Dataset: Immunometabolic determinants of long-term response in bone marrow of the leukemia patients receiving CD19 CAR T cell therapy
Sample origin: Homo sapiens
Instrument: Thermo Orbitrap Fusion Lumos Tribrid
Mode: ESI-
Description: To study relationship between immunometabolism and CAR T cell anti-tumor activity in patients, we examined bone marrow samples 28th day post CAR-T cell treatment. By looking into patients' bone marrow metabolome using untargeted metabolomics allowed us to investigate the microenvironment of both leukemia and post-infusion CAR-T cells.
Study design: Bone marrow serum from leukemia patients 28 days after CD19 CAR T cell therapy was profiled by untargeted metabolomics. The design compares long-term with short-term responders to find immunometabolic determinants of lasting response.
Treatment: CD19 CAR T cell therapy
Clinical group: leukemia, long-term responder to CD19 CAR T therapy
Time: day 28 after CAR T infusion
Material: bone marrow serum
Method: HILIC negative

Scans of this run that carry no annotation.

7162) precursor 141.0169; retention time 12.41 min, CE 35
m/z	norm. int.
59.0134	100

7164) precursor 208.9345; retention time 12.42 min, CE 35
m/z	norm. int.
44.9978	7
59.0134	21
68.9953	100
112.9850	22

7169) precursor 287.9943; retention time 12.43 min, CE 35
m/z	norm. int.
59.0134	100
68.9953	6
112.9851	5

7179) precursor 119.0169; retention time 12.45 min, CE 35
m/z	norm. int.
59.0134	100

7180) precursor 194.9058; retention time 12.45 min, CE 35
m/z	norm. int.
42.0092	4
59.0134	45
59.0468	4
60.0530	11
61.0592	12
68.9953	100
69.0313	5
76.9696	14
87.0415	9
88.0145	20
88.0479	27
89.0209	46
89.0542	16
90.0272	5
101.0015	15
112.0145	17
112.9850	29
113.0208	41
114.0271	33
116.9280	16
176.8947	7
194.9052	11

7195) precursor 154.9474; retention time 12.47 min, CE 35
m/z	norm. int.
59.0134	100

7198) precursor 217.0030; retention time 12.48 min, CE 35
m/z	norm. int.
59.0134	100
174.9917	4

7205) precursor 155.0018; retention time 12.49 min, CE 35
m/z	norm. int.
59.0134	100

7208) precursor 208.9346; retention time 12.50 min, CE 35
m/z	norm. int.
59.0134	17
68.9954	100
112.9850	21

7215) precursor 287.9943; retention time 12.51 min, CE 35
m/z	norm. int.
59.0134	100
68.9953	5

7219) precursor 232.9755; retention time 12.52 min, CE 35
m/z	norm. int.
59.0134	100
76.9696	10
154.9467	26
172.9572	7
214.9132	24

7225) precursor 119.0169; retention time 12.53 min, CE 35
m/z	norm. int.
59.0134	100

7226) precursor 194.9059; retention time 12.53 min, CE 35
m/z	norm. int.
59.0134	48
60.0530	12
61.0593	9
68.9953	100
76.9696	14
78.9586	5
87.0415	12
88.0145	26
88.0478	31
89.0208	54
89.0541	11
90.0271	11
101.0015	13
112.0145	19
112.9849	32
113.0207	49
114.0270	30
116.9280	18
176.8945	9
176.9288	6
177.9026	8
194.9050	13

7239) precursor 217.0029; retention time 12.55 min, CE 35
m/z	norm. int.
59.0134	100
89.0209	4
174.9917	5

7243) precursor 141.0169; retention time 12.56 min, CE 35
m/z	norm. int.
59.0134	100

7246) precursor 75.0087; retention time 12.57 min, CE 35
m/z	norm. int.
57.4206	14
75.0083	100

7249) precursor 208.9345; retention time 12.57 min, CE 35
m/z	norm. int.
44.9979	6
59.0134	13
68.9953	100
112.9849	20

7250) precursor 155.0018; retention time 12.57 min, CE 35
m/z	norm. int.
59.0134	100

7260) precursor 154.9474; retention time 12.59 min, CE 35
m/z	norm. int.
59.0134	100

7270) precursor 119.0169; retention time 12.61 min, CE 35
m/z	norm. int.
59.0134	100

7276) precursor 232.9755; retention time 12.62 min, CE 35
m/z	norm. int.
59.0134	100
76.9696	15
154.9467	37
172.9572	10
214.9133	31

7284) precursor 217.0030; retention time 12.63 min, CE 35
m/z	norm. int.
59.0134	100
89.0208	5
174.9918	6

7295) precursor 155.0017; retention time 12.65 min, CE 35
m/z	norm. int.
59.0134	100

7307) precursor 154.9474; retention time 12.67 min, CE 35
m/z	norm. int.
59.0134	100

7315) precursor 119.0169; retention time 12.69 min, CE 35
m/z	norm. int.
59.0134	100

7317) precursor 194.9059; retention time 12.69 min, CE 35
m/z	norm. int.
42.0092	5
45.0312	6
59.0134	46
60.0530	13
61.0594	8
68.9954	100
76.9696	18
87.0416	12
88.0146	29
88.0479	35
89.0208	49
89.0545	8
101.0016	10
112.0146	23
112.9850	21
113.0208	46
114.0270	33
116.9280	27
176.8947	9
176.9292	5
177.9024	16
194.9051	18

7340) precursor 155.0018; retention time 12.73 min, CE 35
m/z	norm. int.
59.0134	100

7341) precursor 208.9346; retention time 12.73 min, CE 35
m/z	norm. int.
44.9978	5
59.0134	16
68.9953	100
112.9850	25

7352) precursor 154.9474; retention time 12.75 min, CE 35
m/z	norm. int.
59.0134	100

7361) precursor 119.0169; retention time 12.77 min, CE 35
m/z	norm. int.
59.0134	100

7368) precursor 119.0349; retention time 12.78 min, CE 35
m/z	norm. int.
59.0134	100

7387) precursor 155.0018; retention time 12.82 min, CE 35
m/z	norm. int.
59.0134	100

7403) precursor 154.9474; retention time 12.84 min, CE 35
m/z	norm. int.
59.0134	100

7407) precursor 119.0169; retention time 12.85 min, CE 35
m/z	norm. int.
59.0134	100

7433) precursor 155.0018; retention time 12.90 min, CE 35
m/z	norm. int.
59.0134	100

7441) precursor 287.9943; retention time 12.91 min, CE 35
m/z	norm. int.
59.0134	100

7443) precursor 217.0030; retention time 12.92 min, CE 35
m/z	norm. int.
59.0134	100
89.0209	6
174.9919	5

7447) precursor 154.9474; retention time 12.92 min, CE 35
m/z	norm. int.
59.0134	100

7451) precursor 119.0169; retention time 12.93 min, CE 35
m/z	norm. int.
59.0134	100

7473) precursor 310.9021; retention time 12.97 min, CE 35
m/z	norm. int.
79.9569	4
183.0114	100
184.0193	21
197.0268	4
214.9133	5
232.9236	5
274.8798	22
292.8907	6

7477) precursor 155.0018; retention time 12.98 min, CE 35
m/z	norm. int.
59.0134	100

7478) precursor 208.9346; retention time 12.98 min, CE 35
m/z	norm. int.
59.0135	10
68.9954	100
112.9851	25
154.9470	5

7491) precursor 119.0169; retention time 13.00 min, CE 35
m/z	norm. int.
59.0134	100

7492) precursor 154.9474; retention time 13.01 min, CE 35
m/z	norm. int.
59.0134	100

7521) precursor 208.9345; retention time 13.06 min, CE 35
m/z	norm. int.
59.0135	8
68.9953	100
112.9850	28

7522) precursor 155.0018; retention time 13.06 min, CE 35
m/z	norm. int.
59.0134	100

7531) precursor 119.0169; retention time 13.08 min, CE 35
m/z	norm. int.
59.0134	100

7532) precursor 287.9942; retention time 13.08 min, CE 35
m/z	norm. int.
59.0134	100

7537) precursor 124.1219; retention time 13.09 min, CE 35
m/z	norm. int.
41.9981	12
61.9880	10
66.0345	19
94.0294	21
124.1213	100

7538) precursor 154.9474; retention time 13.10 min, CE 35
m/z	norm. int.
59.0134	100

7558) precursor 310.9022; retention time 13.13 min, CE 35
m/z	norm. int.
183.0114	100
184.0193	22
197.0271	4
274.8798	23
292.8907	5

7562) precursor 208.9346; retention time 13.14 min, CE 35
m/z	norm. int.
59.0135	5
68.9954	100
112.9851	27

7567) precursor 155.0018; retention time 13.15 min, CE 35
m/z	norm. int.
59.0134	100

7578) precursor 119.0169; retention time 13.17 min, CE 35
m/z	norm. int.
59.0134	100

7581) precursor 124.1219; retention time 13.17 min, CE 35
m/z	norm. int.
41.9981	16
61.9880	5
66.0345	20
94.0294	18
124.1213	100

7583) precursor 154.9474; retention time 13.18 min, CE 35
m/z	norm. int.
59.0134	100

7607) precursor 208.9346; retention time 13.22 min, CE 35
m/z	norm. int.
59.0135	5
68.9953	100
112.9851	23

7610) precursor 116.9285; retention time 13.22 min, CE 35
m/z	norm. int.
59.0134	4
73.0291	5
99.9253	100
116.9280	59

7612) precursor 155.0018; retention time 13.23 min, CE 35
m/z	norm. int.
59.0134	100

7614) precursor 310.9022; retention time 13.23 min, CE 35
m/z	norm. int.
183.0114	100
184.0192	21
197.0272	4
232.9238	5
274.8799	21
292.8904	5

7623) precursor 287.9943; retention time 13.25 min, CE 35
m/z	norm. int.
59.0134	100

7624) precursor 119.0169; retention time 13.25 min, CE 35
m/z	norm. int.
59.0134	100

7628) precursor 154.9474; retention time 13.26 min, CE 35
m/z	norm. int.
59.0134	100
